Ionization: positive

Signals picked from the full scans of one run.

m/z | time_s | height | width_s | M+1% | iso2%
586.491 | 1062 | 1.7e2 | 17 | - | -
575.512 | 1062 | 1.3e2 | 6 | - | -
612.537 | 1062 | 1.3e2 | 5 | - | -
524.505 | 1062 | 1.5e2 | 22 | - | -
556.449 | 1062 | 1.4e2 | 9 | - | -
557.464 | 1062 | 1.4e2 | 10 | - | -
549.498 | 1063 | 1.5e2 | 12 | - | -
585.497 | 1063 | 1.3e2 | 3 | - | -
520.474 | 1063 | 1.3e2 | 26 | - | -
568.570 | 1063 | 1.3e2 | 9 | - | -
498.405 | 1063 | 1.7e2 | 41 | - | -
503.423 | 1063 | 1.5e2 | 5 | - | -
507.456 | 1063 | 1.5e2 | 11 | - | -
509.471 | 1063 | 1.4e2 | 6 | - | -
566.550 | 1064 | 1.7e2 | 7 | - | -
536.505 | 1064 | 1.7e2 | 18 | - | -
512.414 | 1064 | 1.5e2 | 10 | - | -
632.600 | 1064 | 1.5e2 | 36 | - | -
551.511 | 1064 | 1.4e2 | 3 | - | -
510.487 | 1064 | 1.3e2 | 16 | - | -
523.487 | 1064 | 1.3e2 | 8 | - | -
454.379 | 1064 | 2.2e2 | 9 | - | -
572.466 | 1064 | 2.1e2 | 11 | - | -
578.555 | 1064 | 1.8e2 | 19 | - | -
529.425 | 1064 | 1.6e2 | 5 | - | -
618.586 | 1064 | 1.6e2 | 15 | - | -
496.449 | 1064 | 1.5e2 | 10 | - | -
594.590 | 1064 | 1.5e2 | 4 | - | -
522.486 | 1064 | 1.5e2 | 6 | - | -
634.621 | 1064 | 1.4e2 | 4 | - | -
603.536 | 1064 | 1.3e2 | 5 | - | -
475.395 | 1064 | 1.3e2 | 46 | - | -
419.331 | 1064 | 1.3e2 | 26 | - | -
608.601 | 1065 | 1.9e2 | 8 | - | -
482.424 | 1065 | 1.7e2 | 5 | - | -
485.386 | 1065 | 1.5e2 | 31 | - | -
571.481 | 1065 | 1.5e2 | 7 | - | -
622.620 | 1065 | 1.4e2 | 10 | - | -
465.409 | 1065 | 1.4e2 | 32 | - | -
519.452 | 1065 | 1.4e2 | 36 | - | -
538.518 | 1065 | 1.4e2 | 8 | - | -
543.449 | 1065 | 1.3e2 | 7 | - | -
463.396 | 1065 | 1.3e2 | 45 | - | -
559.480 | 1065 | 1.3e2 | 8 | - | -
576.537 | 1065 | 1.8e2 | 31 | - | -
529.431 | 1065 | 1.7e2 | 8 | - | -
531.455 | 1065 | 1.7e2 | 7 | - | -
505.441 | 1065 | 1.6e2 | 23 | - | -
580.573 | 1065 | 1.6e2 | 5 | - | -
562.521 | 1065 | 1.6e2 | 15 | - | -
487.388 | 1065 | 1.5e2 | 7 | - | -
546.491 | 1065 | 1.3e2 | 8 | - | -
440.364 | 1066 | 2.3e2 | 7 | - | -
526.434 | 1066 | 1.7e2 | 14 | - | -
534.490 | 1066 | 1.5e2 | 21 | - | -
535.486 | 1066 | 1.4e2 | 7 | - | -
533.473 | 1066 | 1.4e2 | 21 | - | -
672.590 | 1066 | 1.4e2 | 3 | - | -
577.537 | 1066 | 1.3e2 | 4 | - | -
700.569 | 1066 | 1.8e2 | 7 | - | -
620.601 | 1066 | 1.5e2 | 6 | - | -
548.507 | 1066 | 1.5e2 | 35 | - | -
424.365 | 1066 | 1.3e2 | 14 | - | -
684.591 | 1066 | 1.3e2 | 9 | - | -
587.504 | 1067 | 1.4e2 | 3 | - | -
146.981 | 1067 | 3.6e2 | 14 | - | -
527.855 | 1067 | 1.7e2 | 5 | - | -
468.404 | 1067 | 1.7e2 | 7 | - | -
486.823 | 1068 | 3.7e2 | 4 | 25 | -
467.804 | 1068 | 7.1e2 | 2 | - | -
491.817 | 1068 | 5.8e2 | 2 | - | -
488.825 | 1068 | 4.6e2 | 2 | - | -
494.812 | 1068 | 4.4e2 | 2 | - | -
338.872 | 1069 | 8.9e2 | 3 | - | -
102.508 | 1069 | 6.9e2 | 2 | - | -
190.979 | 1069 | 6.6e2 | 2 | - | -
490.819 | 1069 | 5.2e2 | 2 | - | -
103.508 | 1069 | 4.3e2 | 2 | - | -
152.955 | 1069 | 3.5e2 | 2 | - | -
107.963 | 1069 | 3.3e2 | 2 | - | -
104.508 | 1069 | 3.2e2 | 3 | - | -
171.987 | 1069 | 3.1e2 | 2 | - | -
449.794 | 1069 | 3.1e2 | 4 | - | -
194.979 | 1069 | 2.7e2 | 2 | - | -
312.889 | 1069 | 2.3e2 | 2 | - | -
115.968 | 1069 | 1.5e2 | 2 | - | -
143.921 | 1070 | 4.1e2 | 4 | - | -
182.955 | 1070 | 6.3e2 | 4 | 22 | -
223.992 | 1070 | 2.5e2 | 2 | - | -
270.886 | 1070 | 1.3e2 | 6 | - | -
172.957 | 1071 | 6.2e2 | 3 | - | -
144.984 | 1071 | 2.9e2 | 2 | 7 | -
180.956 | 1071 | 2.6e2 | 4 | - | -
133.930 | 1071 | 1.5e2 | 4 | - | -
131.931 | 1071 | 3.8e2 | 3 | - | -
110.018 | 1073 | 4.1e2 | 14 | - | -
149.954 | 1073 | 3.6e2 | 11 | - | -
151.953 | 1073 | 2.1e2 | 10 | - | -
153.954 | 1073 | 1.7e2 | 7 | - | -
303.884 | 1073 | 1.4e2 | 11 | - | -
